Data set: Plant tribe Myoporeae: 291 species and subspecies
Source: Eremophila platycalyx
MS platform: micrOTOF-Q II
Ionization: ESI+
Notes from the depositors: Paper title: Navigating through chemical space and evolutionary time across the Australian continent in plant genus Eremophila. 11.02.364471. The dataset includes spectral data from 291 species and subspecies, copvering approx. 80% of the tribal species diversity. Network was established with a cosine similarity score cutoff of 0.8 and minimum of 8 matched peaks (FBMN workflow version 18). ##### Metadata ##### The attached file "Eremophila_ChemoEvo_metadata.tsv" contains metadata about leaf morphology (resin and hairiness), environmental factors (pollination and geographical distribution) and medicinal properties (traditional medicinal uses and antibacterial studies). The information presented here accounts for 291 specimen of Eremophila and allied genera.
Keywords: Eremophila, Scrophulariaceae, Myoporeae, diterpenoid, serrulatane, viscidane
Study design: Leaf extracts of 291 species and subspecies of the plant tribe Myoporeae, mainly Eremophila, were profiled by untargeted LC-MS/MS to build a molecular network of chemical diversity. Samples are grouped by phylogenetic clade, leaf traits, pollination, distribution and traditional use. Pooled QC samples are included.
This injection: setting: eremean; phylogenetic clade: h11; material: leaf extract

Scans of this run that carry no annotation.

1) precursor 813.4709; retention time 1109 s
135.124 6
149.125 5
161.123 3
191.142 6
199.143 4
227.174 6
231.170 4
241.201 3
259.196 4
267.210 4
268.207 5
285.215 15
286.238 7
287.225 4
301.206 5
301.284 3
303.231 100
304.236 24
305.243 7
321.242 11
322.250 7
345.252 5
371.214 5
407.244 4
493.218 5
612.301 4
672.189 5

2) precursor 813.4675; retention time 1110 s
81.072 2
123.121 2
125.098 3
135.116 2
137.096 2
147.116 3
151.111 2
160.122 2
176.153 2
179.144 2
197.130 2
199.184 2
205.163 2
211.155 2
227.173 2
241.199 2
259.193 2
267.203 11
268.213 2
273.230 3
285.219 16
286.218 2
287.227 2
301.212 4
303.230 100
304.231 26
304.279 8
305.233 6
321.243 7
322.239 3
389.229 4
493.254 3
511.245 2
512.265 4
605.448 2
680.685 3

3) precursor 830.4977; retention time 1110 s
81.070 3
109.067 3
171.119 3
211.151 3
242.165 3
258.222 4
267.201 3
285.223 10
287.250 5
301.209 3
303.231 100
304.238 22
305.216 3
321.235 5
389.283 3
405.214 3
405.285 3
407.244 4
493.241 4
511.242 10
512.251 3
795.431 3
795.659 3
813.510 7

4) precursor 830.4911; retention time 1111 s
135.120 2
161.142 3
199.155 2
241.193 3
267.211 5
273.221 2
285.221 9
286.231 3
286.276 3
301.216 4
302.219 4
303.231 100
304.235 27
321.238 7
321.283 4
322.247 4
404.222 3
407.266 5
493.238 5
509.240 3
511.249 11
511.335 4
797.429 2
813.465 6
814.495 6
814.605 3
815.487 3

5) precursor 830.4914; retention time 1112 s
109.127 2
193.173 2
217.159 2
228.184 3
259.222 3
267.207 5
268.219 3
285.220 15
286.226 5
288.248 2
302.218 2
303.231 100
304.236 22
305.228 4
321.242 5
405.224 2
407.238 7
493.240 4
509.252 4
511.242 8
511.325 2
512.249 3
679.777 2
691.540 2
692.462 2
709.441 2
795.495 3
796.456 3
813.466 6
813.623 2
814.461 6

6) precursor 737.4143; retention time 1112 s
81.069 7
164.195 11
179.140 8
189.105 7
223.181 9
237.148 6
245.117 16
259.197 7
267.172 6
267.212 10
268.240 7
279.154 7
285.218 15
286.229 8
287.226 7
301.236 14
303.230 100
304.233 27
311.233 7
313.178 53
329.163 7
331.186 35
332.193 8
399.175 67
400.184 10
401.183 8
401.260 7
435.192 19
435.301 7
436.216 7
541.476 8
719.432 8

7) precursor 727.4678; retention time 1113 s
95.094 5
109.063 7
123.115 6
124.952 6
171.114 6
173.134 7
185.166 5
189.163 5
199.141 6
201.150 5
211.137 5
257.151 6
267.202 13
285.217 24
286.232 7
287.238 6
299.256 7
301.173 7
301.216 10
303.228 100
303.308 12
304.234 24
304.323 5
304.362 7
321.235 9
372.208 5
387.226 6
388.200 5
425.238 7
623.449 6
692.444 7
697.149 5

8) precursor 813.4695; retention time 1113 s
81.068 2
109.063 2
109.099 2
111.087 2
125.094 2
135.120 3
151.149 2
159.114 2
159.146 2
161.131 4
163.147 1
173.134 2
191.138 2
203.146 2
221.146 2
227.173 2
228.178 1
241.194 2
259.202 2
267.211 7
268.212 3
275.230 3
285.220 15
286.217 4
287.134 2
301.213 3
303.231 100
304.234 26
305.237 2
321.246 4
322.246 2
393.203 2
407.238 3
493.247 2
511.255 5
512.251 2

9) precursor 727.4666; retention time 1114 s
93.079 4
107.083 4
121.100 7
123.115 4
135.115 6
160.127 5
161.136 7
163.105 4
165.131 6
175.148 6
175.185 4
205.166 4
208.162 4
267.211 15
268.218 6
273.216 4
275.231 4
285.214 19
286.225 5
289.194 5
301.219 5
303.232 100
304.234 39
305.249 5
319.273 4
321.243 8
321.298 4
337.244 5
369.184 5
407.257 7
425.267 7
587.444 4
605.470 5
626.396 5
709.419 4
727.473 6

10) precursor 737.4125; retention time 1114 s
121.103 7
123.079 6
125.108 5
127.106 5
135.117 7
147.116 6
149.118 5
159.121 5
177.167 6
179.142 7
203.138 5
227.176 5
241.199 5
245.113 20
246.113 5
257.222 5
267.199 12
283.199 5
285.222 16
301.213 10
303.231 93
304.235 12
313.181 45
314.190 15
315.196 5
329.164 5
331.191 49
332.195 10
399.180 55
400.183 19
401.164 6
435.194 15
436.211 6
719.418 9
720.411 9
737.423 100

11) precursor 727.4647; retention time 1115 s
81.070 6
95.084 4
123.114 2
135.119 3
137.094 4
149.127 2
159.117 2
163.158 2
174.136 3
175.144 2
177.166 4
179.142 4
185.122 2
187.154 2
189.162 2
199.152 2
202.158 3
209.136 2
219.166 3
227.177 6
239.222 3
257.218 3
259.204 4
267.207 4
268.206 2
285.218 19
286.219 3
303.228 100
304.236 26
305.256 3
321.233 3
389.226 3
407.237 4
425.250 7
425.330 3
709.447 2

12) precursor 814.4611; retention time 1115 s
95.086 3
121.100 2
133.097 2
135.137 2
137.093 2
137.133 2
145.099 2
151.107 2
153.125 2
161.129 2
163.141 1
174.132 2
175.147 2
179.146 3
191.142 2
199.145 1
229.188 1
241.195 3
257.231 2
259.208 2
267.209 8
275.228 3
275.261 2
285.221 15
286.217 4
303.231 100
304.237 17
305.244 2
306.331 2
321.245 3
371.249 2
389.233 2
391.186 2
407.255 2
493.236 2
511.252 2
